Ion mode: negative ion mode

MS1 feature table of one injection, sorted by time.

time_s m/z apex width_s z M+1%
833 337.042 1.1e5 10 1 13
833 237.125 1.0e5 284 - -
833 502.014 9.5e4 10 1 29
835 159.528 2.2e5 14 - -
835 170.994 1.6e5 20 - -
835 320.083 8.3e4 12 - -
836 424.037 1.2e5 12 1 17
836 284.042 5.3e4 12 1 18
836 641.136 5.1e4 9 - -
836 663.118 2.4e5 10 1 25
836 345.059 2.3e5 15 1 13
836 216.052 1.9e5 15 1 8
836 685.103 1.0e5 11 1 28
836 386.009 7.0e4 17 - -
836 172.062 6.3e4 15 - -
836 707.084 5.1e4 12 - -
837 358.019 7.5e4 15 1 16
838 128.036 3.9e5 14 - -
838 110.025 3.8e5 147 1 6
838 196.062 4.2e4 15 - -
841 516.158 5.9e4 13 1 22
841 538.139 4.6e4 14 1 28
847 131.083 4.0e5 12 1 6
847 195.087 3.1e5 25 1 6
847 156.078 4.7e4 21 - -
850 379.207 9.4e4 15 - -
850 138.094 1.4e5 25 - -
850 369.199 1.1e5 15 - -
850 178.060 1.1e5 26 - -
851 205.095 1.5e5 25 - -
851 190.036 3.9e4 181 - -
853 235.079 1.1e5 25 - -
853 301.051 5.1e4 25 - -
853 182.110 5.1e4 20 - -
856 127.004 1.8e5 9 - -
856 127.999 8.6e4 74 - -
856 187.071 4.3e4 21 - -
858 245.088 5.9e4 21 - -
859 251.016 5.0e4 23 - -
868 128.036 3.3e5 6 - -
868 154.948 2.5e5 213 - -
868 232.925 1.7e5 138 - -
868 174.955 6.7e4 191 - -
868 125.901 3.8e4 12 - -
868 292.892 3.7e4 3 - -
878 128.036 3.4e5 8 - -
878 226.997 4.8e4 7 - -
878 169.099 4.2e4 360 - -
884 128.036 2.9e5 6 - -
901 111.009 4.8e5 123 - -
906 299.005 9.8e4 31 1 13
906 132.868 4.7e4 19 - -
907 76.970 1.6e5 12 - -
913 173.958 8.9e4 191 - -
913 94.982 3.6e4 8 - -
915 101.025 3.5e5 9 - -
918 76.970 1.7e5 92 - -
920 128.036 3.0e5 14 - -
926 254.982 2.0e5 16 1 6
934 238.893 5.6e4 19 - -
940 406.904 7.2e4 198 1 28
941 336.899 3.8e4 189 - -
943 74.025 1.6e5 34 - -
943 258.922 1.1e5 284 - -
943 194.940 3.9e4 197 - -
944 101.025 3.6e5 39 - -
944 128.036 3.0e5 8 - -
952 128.036 3.3e5 9 - -
954 74.025 1.7e5 9 - -
955 298.914 7.1e4 189 - -
962 128.036 3.1e5 17 - -
963 121.030 1.8e5 50 - -
965 110.025 2.4e5 31 - -
972 220.937 3.7e4 76 - -
976 135.945 1.1e5 367 - -
977 101.025 3.5e5 28 - -
979 137.941 4.9e4 306 - -
982 145.015 2.1e5 12 - -
990 238.871 5.1e4 160 - -
991 145.015 2.1e5 23 - -
991 121.030 2.0e5 36 - -
993 240.871 7.2e4 149 - -
1000 101.025 3.6e5 30 - -
1000 110.025 2.5e5 81 - -
1000 350.862 8.4e4 52 - -
1000 132.868 7.2e4 25 - -
1002 128.036 3.3e5 9 - -
1004 134.048 3.8e4 40 - -
1005 121.030 1.9e5 25 - -
1005 125.900 3.6e4 9 - -
1011 76.970 1.5e5 20 - -
1013 237.872 4.6e4 113 - -
1016 320.896 5.3e4 219 - -
1019 128.036 2.9e5 11 - -
1019 156.944 6.2e4 228 - -
1021 145.015 1.9e5 9 1 7
1021 328.926 1.3e5 194 - -
1021 250.948 1.0e5 174 - -
1025 117.019 4.6e5 6 - -
1025 111.009 3.5e5 12 - -
1026 234.873 4.2e4 152 - -
1031 140.966 4.9e4 225 - -
1033 101.025 3.3e5 20 - -
1033 180.959 6.6e4 225 - -
1035 121.030 1.8e5 19 - -
1041 128.036 3.0e5 11 - -
1042 314.887 7.3e4 163 - -
1049 101.025 3.5e5 19 - -
1049 192.912 1.1e5 93 - -
1049 273.884 9.9e4 90 1 11
1049 274.881 4.0e4 76 - -
1049 143.916 3.9e4 93 - -
1050 121.030 2.0e5 14 1 10
1050 196.904 7.7e4 104 - -
1050 154.960 4.2e4 151 - -
1052 195.906 3.4e5 104 1 8
1053 117.929 1.9e5 67 - -
1055 128.036 2.7e5 12 - -
1058 101.025 3.2e5 6 - -
1058 90.972 6.5e4 366 - -
1058 222.916 4.3e4 155 - -
1061 172.971 6.7e4 148 - -
1062 354.880 4.2e4 75 - -
1066 101.025 3.6e5 8 - -
1066 96.970 1.8e5 79 - -
1067 99.009 4.6e5 62 - -
1075 254.920 6.4e4 118 - -
1075 376.862 4.4e4 49 - -
1077 290.946 8.4e4 45 - -
1080 276.902 3.9e4 33 - -
1081 204.914 6.9e4 228 - -
1081 178.903 3.8e4 54 - -
1083 246.930 6.2e4 61 - -
1084 244.906 7.4e4 53 - -
1084 350.871 5.0e4 11 - -
1084 328.880 4.0e4 17 - -
1086 310.878 5.5e4 30 - -
1086 416.843 4.4e4 11 - -
1087 166.958 4.0e5 6 - -
1087 117.929 2.3e5 29 - -
1087 114.934 9.9e4 81 - -
1087 134.047 4.1e4 14 - -
1087 356.886 3.6e4 7 - -
1089 128.036 3.0e5 34 - -
1089 94.993 1.7e5 147 - -
1089 118.927 5.9e4 96 - -
1089 120.973 5.4e4 82 - -
1089 408.856 4.2e4 6 - -
1089 746.753 3.9e4 8 - -
1091 99.009 4.9e5 24 - -
1091 144.976 4.1e5 6 - -
1091 127.004 6.7e4 29 - -
1091 142.051 6.0e4 59 - -
1092 121.030 2.2e5 54 - -
1092 145.015 1.8e5 54 - -
1092 101.061 5.6e4 113 - -
1092 87.045 5.1e4 167 - -
1092 137.036 4.0e4 59 - -
1094 82.975 1.3e5 6 - -
1094 803.409 5.8e4 6 - -
1094 114.936 5.4e4 89 - -
1094 127.999 5.2e4 11 - -
1094 87.020 4.2e4 372 - -
1095 96.978 6.4e4 76 - -
1095 719.099 5.5e4 6 - -
1095 79.865 4.1e4 8 - -
1097 188.930 1.4e5 7 - -
1097 825.065 7.2e4 11 - -
1097 838.732 6.1e4 10 - -
1097 166.950 5.9e4 6 - -
1097 984.180 4.1e4 6 - -
1097 909.039 4.0e4 8 - -
1097 264.161 3.8e4 7 - -
1098 789.743 8.9e4 9 - -
1098 200.958 7.4e4 13 - -
1098 134.986 4.8e4 14 - -
1098 138.911 4.1e4 12 - -
1100 372.894 5.8e4 9 - -
1100 600.817 4.7e4 4 - -
1100 303.903 3.6e4 7 - -
1101 732.764 8.6e4 6 - -
1101 140.934 6.9e4 13 - -
1101 417.862 5.4e4 7 - -
1102 188.930 2.5e5 7 - -
1102 122.972 1.8e5 6 - -
1102 105.936 1.3e5 19 - -
1102 115.077 9.6e4 435 - -
1102 76.200 8.9e4 6 - -
1102 400.904 8.8e4 4 - -
1102 138.020 8.6e4 173 - -
1102 356.905 7.3e4 7 - -
1102 205.974 7.2e4 7 - -
1102 438.866 6.1e4 3 - -
1104 162.966 3.1e5 10 - -
1104 789.744 2.6e5 20 - -
1104 228.839 2.3e5 3 - -
1104 79.865 1.9e5 9 - -
1104 228.948 1.4e5 9 - -
1104 162.970 1.3e5 6 - -
1104 294.768 1.2e5 4 - -
